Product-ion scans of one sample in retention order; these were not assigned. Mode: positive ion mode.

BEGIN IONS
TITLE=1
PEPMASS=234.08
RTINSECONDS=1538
128.9543 100
234.0766 99
144.9940 78
112.0739 9
88.1078 7
70.8933 7
END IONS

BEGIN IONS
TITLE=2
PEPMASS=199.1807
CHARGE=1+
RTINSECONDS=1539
74.0975 100
199.1816 68
100.0766 32
111.1177 22
69.0709 18
95.0610 4
175.9861 3
157.9758 2
83.0865 2
116.9727 2
END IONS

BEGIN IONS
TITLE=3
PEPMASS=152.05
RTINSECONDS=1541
152.0478 100
59.0740 25
58.0663 19
107.0866 1
137.0837 1
88.1072 1
76.0315 1
END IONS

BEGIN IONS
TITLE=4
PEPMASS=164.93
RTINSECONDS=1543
164.9306 100
142.0358 52
119.0198 18
62.9829 18
102.0556 5
160.0461 5
137.0306 4
115.0581 3
150.8107 3
83.0419 2
60.9798 2
END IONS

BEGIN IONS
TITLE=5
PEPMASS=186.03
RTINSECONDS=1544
163.0188 100
181.0293 81
88.0225 65
142.0692 4
130.9384 4
83.0862 4
182.0323 4
186.0339 3
121.0084 3
57.0003 3
END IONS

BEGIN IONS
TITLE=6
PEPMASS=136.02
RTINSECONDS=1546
136.0222 100
62.9828 3
55.9489 3
END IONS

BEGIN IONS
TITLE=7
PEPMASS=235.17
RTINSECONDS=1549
235.1698 100
128.9541 32
144.9937 12
179.1078 6
93.8616 2
END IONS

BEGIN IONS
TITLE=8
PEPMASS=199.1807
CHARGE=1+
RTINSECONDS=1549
74.0974 100
199.1814 64
100.0765 28
111.1173 19
69.0708 18
154.1343 7
175.9859 7
83.0866 3
95.0611 3
75.1006 2
END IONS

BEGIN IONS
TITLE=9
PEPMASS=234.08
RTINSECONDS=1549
128.9540 100
234.0773 95
144.9933 79
112.0738 13
149.0598 11
205.1221 10
88.0223 8
216.2751 7
64.9643 5
END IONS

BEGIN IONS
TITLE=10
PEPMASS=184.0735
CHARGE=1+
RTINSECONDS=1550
184.0741 100
86.0975 28
125.0007 12
60.0818 7
END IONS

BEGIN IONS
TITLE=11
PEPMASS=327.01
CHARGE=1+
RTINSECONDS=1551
98.9850 100
174.9926 40
251.0006 12
142.1001 2
171.0285 2
114.0688 2
113.0852 2
END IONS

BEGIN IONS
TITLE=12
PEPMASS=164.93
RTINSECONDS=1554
164.9308 100
142.0355 64
119.0197 23
62.9828 20
160.0459 13
124.0255 7
137.0298 4
66.0652 3
76.0499 3
END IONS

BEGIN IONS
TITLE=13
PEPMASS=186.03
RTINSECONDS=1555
163.0186 100
181.0295 96
88.0225 83
130.9391 6
83.0866 5
128.9538 4
182.0323 3
171.1370 3
50.0672 3
70.0187 2
66.8858 2
END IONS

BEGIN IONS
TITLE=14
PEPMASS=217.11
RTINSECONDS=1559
217.1073 100
173.0813 58
155.0707 53
111.0447 26
212.8380 8
194.9336 8
158.0816 7
129.0549 7
166.8875 7
176.9233 6
144.9931 6
END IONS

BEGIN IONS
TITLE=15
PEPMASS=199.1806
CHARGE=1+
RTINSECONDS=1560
74.0974 100
199.1814 65
100.0765 31
111.1174 24
69.0710 18
175.9855 4
72.0452 3
95.0612 3
83.0864 2
END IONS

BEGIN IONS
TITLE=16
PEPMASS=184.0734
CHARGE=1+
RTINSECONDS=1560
184.0741 100
86.0973 26
125.0004 14
60.0818 4
END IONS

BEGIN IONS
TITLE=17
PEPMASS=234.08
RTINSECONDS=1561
128.9541 100
234.0771 82
144.9934 75
205.1237 9
112.0742 9
149.0611 7
212.8470 6
140.8220 6
60.9898 5
END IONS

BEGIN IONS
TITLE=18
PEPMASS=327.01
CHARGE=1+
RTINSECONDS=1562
98.9849 100
174.9929 41
251.0005 15
209.8136 3
73.9178 3
177.0045 2
149.0365 2
END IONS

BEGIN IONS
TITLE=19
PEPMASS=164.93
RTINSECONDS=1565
164.9306 100
142.0355 63
119.0194 28
62.9828 13
160.0463 7
124.0249 5
137.0305 5
END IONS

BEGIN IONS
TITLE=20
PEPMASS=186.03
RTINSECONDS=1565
163.0187 100
181.0293 81
88.0225 62
83.0865 5
128.9542 4
130.9393 3
124.9380 2
60.9852 2
78.0495 2
END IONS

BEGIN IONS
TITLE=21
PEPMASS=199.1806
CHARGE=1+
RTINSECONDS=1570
74.0974 100
199.1815 58
100.0765 27
111.1176 23
69.0708 13
175.9861 7
95.0612 6
154.1351 2
83.0862 2
60.0819 2
END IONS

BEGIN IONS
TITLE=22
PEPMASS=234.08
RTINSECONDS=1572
234.0777 100
128.9542 83
144.9936 57
149.0606 9
112.0739 8
119.9529 6
END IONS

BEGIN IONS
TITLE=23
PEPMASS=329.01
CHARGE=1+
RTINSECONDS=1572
98.9850 100
174.9926 39
176.9896 13
252.9976 10
181.9839 3
153.9544 2
129.1175 2
68.9145 2
90.9925 2
END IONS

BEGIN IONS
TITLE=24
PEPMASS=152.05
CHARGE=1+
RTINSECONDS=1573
152.0478 100
59.0741 22
58.0662 18
109.9668 1
89.0607 1
124.1538 1
END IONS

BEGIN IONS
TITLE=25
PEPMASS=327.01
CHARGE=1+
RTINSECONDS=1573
98.9849 100
174.9924 41
251.0005 18
310.2292 3
65.9537 2
END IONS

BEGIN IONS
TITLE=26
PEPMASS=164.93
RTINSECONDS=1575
164.9305 100
142.0353 65
119.0196 20
62.9827 16
160.0458 12
137.0298 6
117.1427 3
124.0250 3
125.9128 3
153.0496 3
END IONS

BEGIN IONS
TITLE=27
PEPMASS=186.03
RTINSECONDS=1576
181.0294 100
163.0187 93
88.0225 69
130.9391 6
128.9544 5
83.0865 5
139.0184 4
138.0553 3
142.0689 3
164.0085 3
122.1485 3
END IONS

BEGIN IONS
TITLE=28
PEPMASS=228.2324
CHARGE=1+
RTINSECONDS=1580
228.2328 100
128.9546 10
83.0864 10
114.9624 9
121.0718 6
144.0397 6
139.8427 5
END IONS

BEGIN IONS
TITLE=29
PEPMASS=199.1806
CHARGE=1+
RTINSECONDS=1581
74.0974 100
199.1812 63
100.0765 30
111.1174 22
69.0709 16
175.9854 9
95.0612 6
154.1345 3
157.9748 2
END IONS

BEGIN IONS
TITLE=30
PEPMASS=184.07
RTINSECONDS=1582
86.0975 100
125.0001 60
60.0819 18
END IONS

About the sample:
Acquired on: Q Exactive
Preparation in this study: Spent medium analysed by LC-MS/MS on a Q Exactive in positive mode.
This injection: method: Q Exactive, positive mode, LC-MS/MS; run type: medium control; treatment: no bacteria (control); material: spent medium
Study: Avena isolates exudates uptake
Repository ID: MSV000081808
